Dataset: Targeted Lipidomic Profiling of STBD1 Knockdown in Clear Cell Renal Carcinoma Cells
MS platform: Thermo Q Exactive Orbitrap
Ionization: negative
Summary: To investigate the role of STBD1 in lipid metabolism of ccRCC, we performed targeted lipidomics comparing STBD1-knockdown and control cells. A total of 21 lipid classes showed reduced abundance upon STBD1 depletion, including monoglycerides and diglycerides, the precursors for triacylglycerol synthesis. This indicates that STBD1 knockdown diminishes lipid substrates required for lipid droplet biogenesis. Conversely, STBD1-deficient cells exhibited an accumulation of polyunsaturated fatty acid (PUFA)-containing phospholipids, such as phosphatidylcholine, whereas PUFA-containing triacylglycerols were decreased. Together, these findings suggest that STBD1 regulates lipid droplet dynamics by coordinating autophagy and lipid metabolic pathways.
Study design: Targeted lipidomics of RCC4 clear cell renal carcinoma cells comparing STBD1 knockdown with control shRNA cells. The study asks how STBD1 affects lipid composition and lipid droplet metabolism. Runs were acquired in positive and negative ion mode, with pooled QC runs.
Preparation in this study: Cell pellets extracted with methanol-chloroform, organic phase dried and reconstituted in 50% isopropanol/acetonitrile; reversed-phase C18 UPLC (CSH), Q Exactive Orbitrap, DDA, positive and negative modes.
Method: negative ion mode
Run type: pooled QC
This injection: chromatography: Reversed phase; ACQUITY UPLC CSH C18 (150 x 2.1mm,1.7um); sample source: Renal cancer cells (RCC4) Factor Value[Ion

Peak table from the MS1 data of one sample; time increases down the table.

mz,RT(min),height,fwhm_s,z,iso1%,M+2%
381.8682,20.29,2.9e4,114,-,-,-
396.9611,20.29,2.8e4,45,-,-,-
562.8055,20.29,2.7e4,84,-,-,-
606.7415,20.29,2.6e4,80,-,-,-
509.8113,20.29,2.5e4,48,-,-,-
666.6973,20.29,2.2e4,88,-,-,-
339.2001,20.29,2.2e4,26,-,-,-
610.7354,20.29,2.2e4,57,-,-,-
565.7733,20.29,1.8e4,52,-,-,-
553.8076,20.29,1.8e4,16,-,-,-
655.8154,20.29,1.7e4,81,-,-,-
404.7763,20.29,1.7e4,149,-,-,-
734.6850,20.29,1.7e4,49,-,-,-
464.7319,20.29,1.7e4,129,-,-,-
518.8238,20.29,1.5e4,56,-,-,-
574.1771,20.29,1.5e4,11,-,-,-
207.8365,20.31,1.8e5,84,-,-,-
325.2176,20.31,1.4e5,322,1,27,-
229.9204,20.31,1.4e5,89,-,-,-
219.8915,20.31,1.0e5,84,-,-,-
364.8780,20.31,9.3e4,217,-,-,-
231.9175,20.31,8.7e4,88,-,-,-
544.1853,20.31,7.2e4,46,-,-,-
546.1820,20.31,5.4e4,41,1,25,-
490.1122,20.31,5.2e4,99,1,27,-
482.1663,20.31,4.4e4,64,-,-,-
686.7547,20.31,3.9e4,78,-,-,-
256.7770,20.31,3.7e4,73,-,-,-
454.1352,20.31,3.6e4,61,-,-,-
517.8434,20.31,3.5e4,75,-,-,-
484.1631,20.31,3.1e4,30,-,-,-
552.7772,20.31,2.6e4,94,-,-,-
507.8143,20.31,2.4e4,53,-,-,-
207.1387,20.31,2.4e4,308,-,-,-
484.7895,20.31,2.4e4,126,-,-,-
519.8402,20.31,2.2e4,68,-,-,-
431.2595,20.31,2.0e4,49,-,-,-
251.7869,20.31,1.9e4,40,-,-,-
558.2372,20.31,1.4e4,42,-,-,-
296.8906,20.34,1.2e5,217,-,-,-
558.8117,20.34,7.0e4,112,-,-,-
264.0304,20.34,5.6e4,159,-,-,-
283.1706,20.34,5.6e4,291,1,23,-
482.7925,20.34,5.4e4,115,-,-,-
595.8599,20.34,4.0e4,78,-,-,-
208.0647,20.34,3.7e4,13,-,-,-
616.7705,20.34,3.6e4,97,-,-,-
608.7388,20.34,3.5e4,104,-,-,-
222.8779,20.34,3.1e4,65,-,-,-
248.9905,20.34,3.1e4,22,-,-,-
522.1372,20.34,2.7e4,59,-,-,-
438.0637,20.34,2.3e4,24,-,-,-
505.1375,20.34,2.1e4,61,-,-,-
519.1462,20.34,2.1e4,61,-,-,-
255.9221,20.34,2.1e4,53,-,-,-
258.7740,20.34,2.1e4,27,-,-,-
325.9067,20.34,2.0e4,46,-,-,-
1365.9742,20.34,2.0e4,22,-,-,-
721.8058,20.34,1.8e4,59,-,-,-
535.1590,20.34,1.7e4,57,-,-,-
371.8394,20.34,1.6e4,104,-,-,-
309.1716,20.34,1.5e4,38,-,-,-
781.7611,20.34,1.4e4,18,-,-,-
249.9702,20.36,9.5e4,27,-,-,-
297.8695,20.36,8.3e4,10,-,-,-
204.9400,20.36,5.6e4,91,-,-,-
473.3064,20.36,3.5e4,65,-,-,-
449.8559,20.36,3.4e4,107,-,-,-
436.0669,20.36,3.3e4,35,-,-,-
301.8635,20.36,2.4e4,10,-,-,-
232.9314,20.36,2.3e4,27,-,-,-
620.7643,20.36,2.3e4,77,-,-,-
630.7929,20.36,2.0e4,45,-,-,-
215.0922,20.36,1.9e4,152,-,-,-
300.8846,20.36,1.8e4,43,-,-,-
551.8115,20.36,1.7e4,30,-,-,-
597.8569,20.36,1.6e4,41,-,-,-
419.1224,20.36,1.4e4,14,-,-,-
298.8876,20.39,8.6e4,217,-,-,-
261.8926,20.39,8.5e4,11,-,-,-
299.8663,20.39,6.9e4,16,-,-,-
527.8723,20.39,4.5e4,100,-,-,-
425.8656,20.39,4.1e4,19,-,-,-
219.8784,20.39,2.3e4,22,-,-,-
222.9694,20.39,2.2e4,19,-,-,-
269.1761,20.39,1.9e4,311,-,-,-
248.8448,20.39,1.7e4,21,-,-,-
386.9321,20.39,1.5e4,61,-,-,-
231.9314,20.42,1.8e5,17,-,-,-
628.7965,20.42,6.6e4,88,-,-,-
219.8452,20.42,6.2e4,10,-,-,-
307.8982,20.42,5.4e4,10,-,-,-
357.8782,20.42,5.0e4,13,-,-,-
221.8423,20.42,5.0e4,8,-,-,-
257.9390,20.42,4.8e4,16,-,-,-
257.8193,20.42,4.1e4,10,-,-,-
201.9405,20.42,3.9e4,49,-,-,-
762.7735,20.42,3.8e4,41,-,-,-
255.8222,20.42,3.8e4,8,-,-,-
429.8599,20.42,3.3e4,107,-,-,-
